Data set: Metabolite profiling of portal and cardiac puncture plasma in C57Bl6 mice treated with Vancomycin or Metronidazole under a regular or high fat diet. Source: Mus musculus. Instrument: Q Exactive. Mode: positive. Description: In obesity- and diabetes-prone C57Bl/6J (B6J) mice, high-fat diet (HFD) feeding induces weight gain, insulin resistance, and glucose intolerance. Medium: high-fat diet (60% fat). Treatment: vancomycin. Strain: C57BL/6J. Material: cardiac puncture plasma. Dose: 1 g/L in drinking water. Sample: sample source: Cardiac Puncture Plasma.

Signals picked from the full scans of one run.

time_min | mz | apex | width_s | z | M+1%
4.40 | 434.319 | 1.8e5 | 10 | 2 | 53
4.40 | 153.040 | 2.1e6 | 9 | 1 | 5
4.40 | 285.081 | 1.1e6 | 9 | - | -
4.40 | 263.101 | 2.3e5 | 12 | - | -
4.40 | 552.057 | 2.3e5 | 25 | - | -
4.40 | 113.034 | 1.9e5 | 8 | - | -
4.40 | 389.053 | 1.8e5 | 31 | - | -
4.41 | 130.060 | 1.0e6 | 8 | 1 | 5
4.41 | 253.163 | 2.8e5 | 7 | - | -
4.41 | 554.053 | 1.8e5 | 21 | - | -
4.42 | 302.069 | 3.3e5 | 5 | - | -
4.42 | 553.055 | 1.8e5 | 26 | - | -
4.44 | 328.230 | 1.9e5 | 8 | - | -
4.46 | 93.036 | 2.1e6 | 3 | 1 | 4
4.46 | 121.071 | 1.4e6 | 5 | - | -
4.46 | 274.120 | 3.6e5 | 6 | - | -
4.47 | 102.066 | 1.5e6 | 6 | 1 | 4
4.47 | 474.203 | 5.3e5 | 5 | 1 | 25
4.47 | 83.060 | 4.7e5 | 8 | - | -
4.48 | 93.036 | 2.3e6 | 3 | - | -
4.49 | 74.096 | 1.8e6 | 13 | - | -
4.50 | 74.096 | 1.7e6 | 1 | - | -
4.50 | 83.060 | 3.9e5 | 2 | - | -
4.53 | 550.625 | 2.3e5 | 3 | 1 | 41
4.53 | 180.064 | 8.9e5 | 1 | - | -
4.55 | 188.091 | 3.0e5 | 11 | - | -
4.55 | 514.374 | 2.2e5 | 9 | - | -
4.55 | 543.395 | 1.7e5 | 6 | 2 | 64
4.56 | 182.080 | 1.7e5 | 5 | - | -
4.57 | 144.981 | 3.9e5 | 25 | - | -
4.57 | 485.353 | 2.2e5 | 9 | - | -
4.58 | 83.060 | 7.0e5 | 2 | 1 | 6
4.59 | 176.054 | 1.5e6 | 3 | - | -
4.59 | 158.044 | 6.1e5 | 7 | 1 | 7
4.59 | 162.054 | 5.5e5 | 6 | - | -
4.59 | 214.025 | 4.0e5 | 6 | 1 | 11
4.59 | 145.049 | 3.6e5 | 7 | - | -
4.60 | 233.040 | 2.0e5 | 8 | - | -
4.60 | 456.332 | 1.9e5 | 9 | - | -
4.61 | 190.070 | 2.2e6 | 9 | - | -
4.61 | 176.054 | 1.4e6 | 3 | 1 | 7
4.61 | 220.018 | 7.2e5 | 8 | - | -
4.61 | 134.044 | 6.2e5 | 6 | 1 | 5
4.61 | 222.015 | 2.4e5 | 8 | 1 | 11
4.62 | 172.059 | 5.7e5 | 9 | 1 | 9
4.62 | 118.049 | 6.0e5 | 3 | 1 | 6
4.62 | 140.106 | 5.0e5 | 32 | 1 | 10
4.63 | 130.049 | 1.7e6 | 11 | 1 | 6
4.63 | 146.979 | 2.5e5 | 24 | - | -
4.64 | 262.072 | 3.2e5 | 10 | 1 | 15
4.64 | 148.060 | 2.7e5 | 10 | - | -
4.64 | 191.073 | 1.8e5 | 9 | - | -
4.64 | 304.297 | 1.6e6 | 7 | 1 | 23
4.64 | 332.328 | 9.9e5 | 8 | 1 | 28
4.64 | 285.088 | 5.9e5 | 5 | 1 | 14
4.64 | 76.039 | 5.4e5 | 5 | - | -
4.64 | 276.072 | 3.1e5 | 8 | - | -
4.64 | 204.085 | 2.1e5 | 6 | - | -
4.64 | 275.068 | 1.9e5 | 6 | - | -
4.64 | 706.145 | 1.7e5 | 5 | 1 | 42
4.65 | 83.060 | 7.2e5 | 3 | - | -
4.65 | 118.049 | 6.8e5 | 2 | - | -
4.65 | 262.178 | 5.1e5 | 18 | 1 | 18
4.65 | 122.096 | 2.6e5 | 9 | - | -
4.65 | 186.221 | 3.8e5 | 7 | - | -
4.65 | 261.088 | 3.5e5 | 11 | - | -
4.65 | 248.093 | 2.5e5 | 3 | - | -
4.65 | 228.267 | 2.3e5 | 8 | 1 | 18
4.66 | 168.032 | 1.3e6 | 1 | - | -
4.66 | 102.127 | 6.5e5 | 15 | - | -
4.67 | 147.076 | 2.6e5 | 1 | - | -
4.67 | 132.076 | 2.4e5 | 1 | - | -
4.67 | 361.271 | 2.2e5 | 3 | 1 | 28
4.67 | 226.036 | 2.0e6 | 2 | - | -
4.67 | 198.042 | 6.7e5 | 2 | 1 | 8
4.67 | 154.016 | 6.0e5 | 2 | - | -
4.67 | 184.026 | 4.6e5 | 2 | - | -
4.67 | 282.277 | 4.0e5 | 2 | 1 | 19
4.67 | 339.287 | 4.0e5 | 3 | 1 | 22
4.67 | 240.070 | 3.4e5 | 2 | - | -
4.67 | 212.057 | 2.6e5 | 2 | - | -
4.67 | 228.106 | 1.7e5 | 9 | - | -
4.68 | 480.275 | 1.4e6 | 2 | 1 | 27
4.68 | 533.322 | 1.1e6 | 2 | 1 | 28
4.68 | 180.086 | 8.2e5 | 10 | 1 | 8
4.68 | 302.068 | 6.6e5 | 11 | - | -
4.68 | 498.285 | 6.3e5 | 2 | 1 | 37
4.68 | 85.028 | 6.2e5 | 10 | - | -
4.68 | 337.271 | 5.4e5 | 2 | 1 | 23
4.68 | 145.049 | 5.2e5 | 6 | - | -
4.68 | 208.026 | 4.7e5 | 2 | - | -
4.68 | 464.280 | 4.6e5 | 2 | 1 | 33
4.68 | 516.296 | 4.4e5 | 2 | 1 | 34
4.68 | 97.028 | 2.8e5 | 8 | - | -
4.68 | 214.037 | 2.6e5 | 2 | - | -
4.68 | 210.096 | 2.4e5 | 9 | - | -
4.68 | 248.018 | 2.3e5 | 3 | - | -
4.68 | 517.327 | 1.8e5 | 2 | 1 | 36
4.68 | 301.072 | 1.8e5 | 11 | - | -
4.68 | 252.052 | 1.7e5 | 2 | - | -
4.68 | 80.020 | 2.6e6 | 1 | - | -
4.68 | 127.038 | 4.6e5 | 10 | - | -
4.68 | 163.059 | 3.8e5 | 10 | - | -
4.68 | 180.031 | 3.1e5 | 2 | - | -
4.68 | 190.013 | 2.4e5 | 2 | - | -
4.68 | 462.264 | 1.8e5 | 2 | 1 | 36
4.68 | 143.153 | 1.7e5 | 17 | - | -
4.69 | 259.073 | 6.2e5 | 4 | - | -
4.70 | 261.129 | 4.2e5 | 1 | - | -
4.71 | 284.205 | 5.9e5 | 2 | - | -
4.71 | 240.151 | 4.3e5 | 2 | - | -
4.71 | 536.386 | 4.1e5 | 1 | - | -
4.71 | 162.075 | 6.0e5 | 2 | - | -
4.71 | 137.045 | 5.0e5 | 7 | - | -
4.71 | 160.030 | 5.8e5 | 2 | - | -
4.71 | 250.109 | 2.8e5 | 2 | - | -
4.72 | 240.179 | 5.9e5 | 2 | - | -
4.72 | 132.076 | 1.4e6 | 2 | - | -
4.72 | 697.203 | 1.1e6 | 3 | 1 | 51
4.72 | 139.053 | 9.8e5 | 2 | - | -
4.72 | 168.064 | 9.3e5 | 1 | - | -
4.73 | 342.137 | 3.7e5 | 2 | - | -
4.73 | 160.092 | 3.1e5 | 3 | - | -
4.73 | 157.027 | 1.7e6 | 2 | - | -
4.74 | 300.199 | 7.8e5 | 2 | - | -
4.77 | 391.099 | 1.1e6 | 4 | - | -
4.77 | 408.351 | 4.5e5 | 3 | - | -
4.77 | 161.026 | 4.4e5 | 6 | - | -
4.78 | 256.174 | 1.4e6 | 3 | - | -
4.78 | 640.135 | 9.1e5 | 4 | - | -
4.78 | 139.053 | 4.7e5 | 3 | - | -
4.78 | 233.061 | 4.3e5 | 5 | - | -
4.79 | 160.033 | 2.0e6 | 5 | - | -
4.79 | 160.092 | 4.1e5 | 6 | - | -
4.80 | 218.047 | 8.6e5 | 4 | - | -
4.80 | 240.179 | 4.2e5 | 5 | - | -
4.80 | 83.016 | 7.6e5 | 10 | - | -
4.81 | 157.041 | 2.0e6 | 4 | - | -
4.81 | 101.003 | 1.9e6 | 6 | - | -
4.82 | 79.011 | 2.6e6 | 4 | - | -
4.82 | 79.039 | 1.8e6 | 2 | - | -
4.82 | 616.170 | 8.9e5 | 4 | - | -
4.83 | 160.033 | 1.2e6 | 2 | - | -
4.83 | 694.184 | 3.5e5 | 1 | - | -
4.84 | 640.126 | 3.5e5 | 2 | - | -
4.84 | 533.335 | 4.1e5 | 3 | - | -
4.84 | 408.325 | 3.9e5 | 6 | - | -
4.86 | 151.060 | 8.1e5 | 1 | - | -
4.88 | 239.992 | 6.8e5 | 3 | - | -
4.88 | 533.321 | 3.3e5 | 2 | - | -
4.88 | 337.001 | 6.5e5 | 2 | - | -
4.89 | 295.064 | 1.4e6 | 4 | - | -
4.89 | 335.003 | 7.4e5 | 2 | - | -
4.89 | 171.148 | 2.2e5 | 1 | - | -
4.89 | 273.082 | 2.3e6 | 4 | - | -
4.89 | 175.001 | 7.0e5 | 4 | - | -
4.89 | 205.056 | 6.7e5 | 2 | - | -
4.89 | 617.174 | 6.1e5 | 2 | - | -
4.89 | 215.058 | 2.4e5 | 1 | - | -
4.91 | 139.049 | 5.3e5 | 6 | - | -
4.91 | 410.048 | 4.4e5 | 3 | - | -
4.92 | 160.034 | 6.3e5 | 4 | - | -
4.92 | 163.059 | 1.2e6 | 9 | - | -
4.92 | 127.038 | 1.1e6 | 7 | - | -
4.92 | 145.049 | 2.0e6 | 11 | - | -
4.93 | 617.175 | 4.1e5 | 2 | - | -
4.94 | 199.099 | 1.2e6 | 8 | - | -
4.94 | 114.066 | 1.8e5 | 3 | - | -
4.95 | 533.323 | 8.9e5 | 2 | 1 | 19
4.95 | 259.102 | 4.3e5 | 4 | - | -
4.95 | 427.105 | 3.9e5 | 2 | - | -
4.95 | 307.041 | 3.6e5 | 2 | - | -
4.95 | 498.285 | 1.7e5 | 3 | - | -
4.96 | 85.028 | 1.4e6 | 9 | - | -
4.96 | 263.072 | 3.1e5 | 2 | - | -
4.97 | 137.052 | 9.1e5 | 2 | - | -
4.97 | 219.025 | 8.7e5 | 2 | - | -
4.97 | 383.113 | 7.5e5 | 6 | - | -
4.97 | 140.999 | 5.2e5 | 9 | - | -
4.97 | 144.065 | 3.7e5 | 3 | - | -
4.97 | 147.075 | 3.0e5 | 6 | - | -
4.97 | 200.100 | 2.6e5 | 5 | - | -
4.97 | 138.051 | 2.4e5 | 3 | - | -
4.97 | 640.165 | 2.0e5 | 2 | - | -
4.97 | 204.085 | 2.4e5 | 3 | - | -
4.98 | 175.047 | 2.7e5 | 2 | - | -
4.98 | 365.102 | 2.7e5 | 1 | - | -
4.98 | 580.412 | 2.6e5 | 4 | - | -
4.98 | 270.083 | 2.5e5 | 5 | - | -
4.98 | 154.049 | 2.5e6 | 4 | - | -
4.98 | 244.077 | 1.4e6 | 5 | 1 | 9
4.98 | 137.051 | 8.3e5 | 3 | - | -
4.98 | 160.038 | 2.5e5 | 3 | - | -
4.99 | 136.039 | 1.5e6 | 3 | - | -
4.99 | 344.080 | 8.6e5 | 3 | - | -
4.99 | 177.065 | 2.5e5 | 3 | - | -
4.99 | 97.028 | 7.0e5 | 6 | - | -
4.99 | 360.147 | 3.0e5 | 2 | - | -
4.99 | 130.049 | 2.4e5 | 1 | - | -
4.99 | 79.038 | 1.8e5 | 3 | - | -
